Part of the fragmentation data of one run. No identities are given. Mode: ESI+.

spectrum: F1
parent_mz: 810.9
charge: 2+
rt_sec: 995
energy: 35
peakList:
  666.2: 207
  680.1: 630
  681.1: 83
  722.4: 90
  723.1: 93
  727.8: 80
  736.7: 999
  737.6: 199
  787.9: 102
  788.6: 105
  793.2: 68
  794.2: 43
  994.6: 46
  1065.6: 70
  1164.6: 158
  1165.6: 128
  1221.7: 86
  1222.7: 57

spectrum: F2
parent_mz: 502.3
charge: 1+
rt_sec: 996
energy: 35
peakList:
  371.3: 69
  403.2: 74
  452.5: 86
  453.3: 182
  454.3: 44
  470.3: 999
  471.3: 298
  484.3: 128
  485.4: 327
  486.4: 71

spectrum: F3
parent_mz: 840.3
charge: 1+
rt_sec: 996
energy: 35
peakList:
  804.4: 52
  822.3: 999
  823.4: 315

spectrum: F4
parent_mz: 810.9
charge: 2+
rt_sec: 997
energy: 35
peakList:
  308.3: 46
  666.2: 233
  667.3: 74
  679.8: 519
  680.6: 609
  681.5: 47
  722.6: 245
  723.7: 72
  728.1: 59
  736.4: 999
  737.2: 857
  738.1: 92
  788.1: 280
  789.0: 92
  793.1: 99
  794.1: 83
  795.3: 43
  994.6: 83
  1065.5: 135
  1066.5: 83
  1164.6: 276
  1165.6: 193
  1166.6: 89
  1221.6: 131
  1222.6: 85
  1223.7: 46

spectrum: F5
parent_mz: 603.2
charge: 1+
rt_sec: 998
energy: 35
peakList:
  295.2: 43
  323.1: 999
  324.2: 192
  411.2: 185
  497.2: 60
  557.3: 74
  558.4: 41
  585.3: 351
  586.3: 237

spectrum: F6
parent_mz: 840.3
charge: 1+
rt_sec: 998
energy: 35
peakList:
  804.4: 64
  805.4: 40
  821.7: 60
  822.4: 999
  823.3: 336

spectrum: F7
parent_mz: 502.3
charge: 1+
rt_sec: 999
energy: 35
peakList:
  371.3: 63
  382.2: 122
  403.3: 65
  413.3: 41
  414.2: 49
  452.3: 72
  453.3: 203
  454.3: 67
  470.3: 999
  471.3: 264
  484.4: 201
  485.3: 437
  486.4: 92
  487.3: 45

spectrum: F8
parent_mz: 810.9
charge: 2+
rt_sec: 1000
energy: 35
peakList:
  308.3: 42
  665.9: 190
  666.7: 129
  671.7: 42
  680.1: 999
  681.1: 194
  722.7: 241
  723.6: 72
  727.9: 91
  728.7: 45
  736.4: 955
  737.1: 980
  738.1: 72
  788.2: 256
  789.2: 60
  792.8: 43
  793.7: 139
  994.5: 75
  995.5: 48
  1065.6: 124
  1066.6: 51
  1164.6: 233
  1165.6: 201
  1166.6: 56
  1221.6: 149
  1222.7: 120
  1223.7: 55

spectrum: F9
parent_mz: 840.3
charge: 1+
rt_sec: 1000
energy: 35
peakList:
  804.3: 68
  822.3: 999
  823.3: 286

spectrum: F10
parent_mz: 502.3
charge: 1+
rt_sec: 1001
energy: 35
peakList:
  371.4: 44
  381.5: 62
  382.2: 261
  383.2: 78
  399.2: 44
  403.3: 64
  413.3: 107
  414.3: 92
  427.2: 54
  431.1: 65
  452.3: 105
  453.3: 235
  454.4: 62
  470.3: 999
  471.4: 260
  484.4: 197
  485.4: 599
  486.4: 127
  487.3: 51

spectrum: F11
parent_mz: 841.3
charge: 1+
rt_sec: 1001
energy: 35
peakList:
  804.4: 45
  822.4: 999
  823.4: 452
  824.5: 109

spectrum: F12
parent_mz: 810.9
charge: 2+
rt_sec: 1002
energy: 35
peakList:
  665.9: 80
  666.6: 118
  680.1: 630
  681.0: 160
  722.6: 166
  727.6: 55
  736.6: 999
  737.6: 152
  788.2: 225
  793.3: 93
  794.0: 53
  994.5: 45
  1065.6: 70
  1164.5: 183
  1165.6: 94
  1166.6: 42
  1221.6: 88
  1222.7: 42

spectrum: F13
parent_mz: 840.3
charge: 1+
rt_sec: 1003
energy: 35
peakList:
  804.3: 58
  822.4: 999
  823.3: 308

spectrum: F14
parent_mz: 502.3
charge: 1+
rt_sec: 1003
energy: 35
peakList:
  356.3: 48
  382.2: 365
  383.3: 102
  399.2: 47
  403.3: 43
  413.2: 124
  414.2: 85
  427.3: 57
  431.3: 85
  452.3: 85
  453.3: 210
  454.4: 63
  470.3: 999
  471.4: 296
  484.3: 240
  485.3: 656
  486.3: 141
  487.3: 77

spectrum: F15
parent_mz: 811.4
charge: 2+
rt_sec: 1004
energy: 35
peakList:
  666.0: 136
  680.1: 513
  681.0: 130
  722.7: 105
  727.8: 73
  736.6: 999
  737.7: 149
  788.1: 115
  793.8: 56
  994.6: 58
  1065.5: 89
  1066.5: 56
  1164.6: 187
  1165.7: 105
  1221.7: 72
  1222.7: 55

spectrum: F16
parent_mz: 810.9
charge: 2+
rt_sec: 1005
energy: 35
peakList:
  308.3: 41
  666.0: 122
  666.8: 64
  679.9: 324
  680.6: 349
  722.8: 168
  723.7: 42
  736.7: 999
  737.7: 163
  788.1: 176
  793.7: 95
  994.6: 50
  1065.5: 92
  1066.6: 55
  1164.6: 187
  1165.7: 115
  1166.7: 55
  1221.6: 82
  1222.6: 57

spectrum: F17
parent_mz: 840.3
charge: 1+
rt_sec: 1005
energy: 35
peakList:
  804.3: 74
  822.3: 999
  823.4: 252

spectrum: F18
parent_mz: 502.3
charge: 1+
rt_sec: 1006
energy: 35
peakList:
  356.2: 41
  382.2: 395
  383.2: 102
  399.3: 53
  403.3: 65
  413.3: 156
  414.3: 81
  427.3: 55
  431.3: 87
  452.3: 100
  453.3: 260
  454.4: 55
  469.7: 58
  470.3: 999
  471.4: 247
  484.3: 261
  485.3: 765
  486.4: 171
  487.4: 72

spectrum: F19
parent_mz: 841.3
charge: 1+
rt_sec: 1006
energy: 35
peakList:
  794.4: 40
  804.3: 53
  822.3: 999
  823.4: 435
  824.3: 92

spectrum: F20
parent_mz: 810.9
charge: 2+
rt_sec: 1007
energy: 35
peakList:
  666.1: 168
  680.2: 695
  681.3: 92
  722.7: 150
  728.2: 45
  736.7: 999
  737.6: 121
  788.2: 160
  789.1: 42
  793.6: 87
  994.5: 69
  1065.6: 117
  1066.6: 46
  1164.6: 211
  1165.6: 130
  1221.6: 110
  1222.7: 62

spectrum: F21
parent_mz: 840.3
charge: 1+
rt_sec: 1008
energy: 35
peakList:
  804.4: 49
  822.4: 999
  823.3: 276

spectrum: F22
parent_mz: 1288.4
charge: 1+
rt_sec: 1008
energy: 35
peakList:
  654.3: 238
  816.1: 282
  978.1: 136
  1108.1: 999

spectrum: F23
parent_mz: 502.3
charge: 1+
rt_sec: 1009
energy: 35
peakList:
  266.3: 65
  356.3: 42
  381.1: 42
  382.2: 312
  383.3: 108
  399.2: 58
  400.3: 49
  403.3: 75
  413.2: 158
  414.3: 123
  427.3: 58
  431.4: 72
  443.7: 41
  452.3: 94
  453.3: 256
  454.4: 49
  470.3: 999
  471.4: 204
  484.3: 362
  485.3: 929
  486.4: 252
  487.3: 61

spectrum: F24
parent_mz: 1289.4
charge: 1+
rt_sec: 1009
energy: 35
peakList:
  654.2: 220
  655.3: 62
  816.2: 439
  817.2: 181
  946.1: 55
  978.2: 184
  1108.2: 999
  1109.2: 477
  1125.7: 71
  1252.2: 56
  1270.3: 55

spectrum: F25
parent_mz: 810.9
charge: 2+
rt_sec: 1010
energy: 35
peakList:
  666.2: 316
  667.3: 68
  680.0: 910
  681.1: 186
  722.7: 363
  723.5: 53
  727.7: 112
  736.5: 999
  737.2: 729
  787.9: 156
  788.6: 119
  793.2: 151
  794.1: 47
  994.5: 75
  995.6: 42
  1065.6: 127
  1066.5: 45
  1164.6: 272
  1165.6: 235
  1166.7: 48
  1221.7: 139
  1222.7: 94

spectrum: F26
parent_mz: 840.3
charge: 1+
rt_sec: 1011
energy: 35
peakList:
  804.3: 42
  822.3: 999
  823.3: 237

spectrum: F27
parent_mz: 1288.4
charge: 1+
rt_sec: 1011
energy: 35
peakList:
  654.3: 165
  816.2: 418
  946.2: 64
  978.2: 221
  1108.1: 999

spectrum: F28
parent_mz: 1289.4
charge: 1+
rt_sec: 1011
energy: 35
peakList:
  654.3: 197
  655.2: 71
  816.1: 404
  817.1: 111
  978.1: 154
  979.2: 59
  1108.1: 999
  1109.2: 397
  1252.2: 49
  1270.3: 73

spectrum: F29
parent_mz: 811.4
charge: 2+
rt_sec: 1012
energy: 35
peakList:
  308.3: 45
  538.5: 47
  626.3: 40
  666.1: 245
  671.4: 52
  680.1: 789
  681.1: 173
  722.7: 141
  727.8: 88
  728.5: 42
  736.4: 843
  737.2: 999
  788.3: 251
  789.1: 63
  793.7: 157
  994.4: 44
  1065.6: 119
  1066.6: 60
  1164.6: 275
  1165.7: 166
  1166.7: 62
  1221.7: 100

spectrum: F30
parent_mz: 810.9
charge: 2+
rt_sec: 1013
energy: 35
peakList:
  666.0: 137
  666.7: 92
  680.2: 588
  681.1: 100
  722.7: 162
  727.6: 54
  736.6: 999
  737.6: 200
  788.2: 175
  793.2: 79
  794.1: 55
  994.5: 49
  1065.6: 94
  1066.6: 59
  1164.6: 172
  1165.5: 116
  1221.6: 98
  1222.7: 48

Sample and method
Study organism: Solanum melongena
MS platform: LTQ-FT (Thermo Fisher Scientific)
Sample: cultivar: Senryounigou; organism: Solanum melongena; tissue: fruit
Dataset: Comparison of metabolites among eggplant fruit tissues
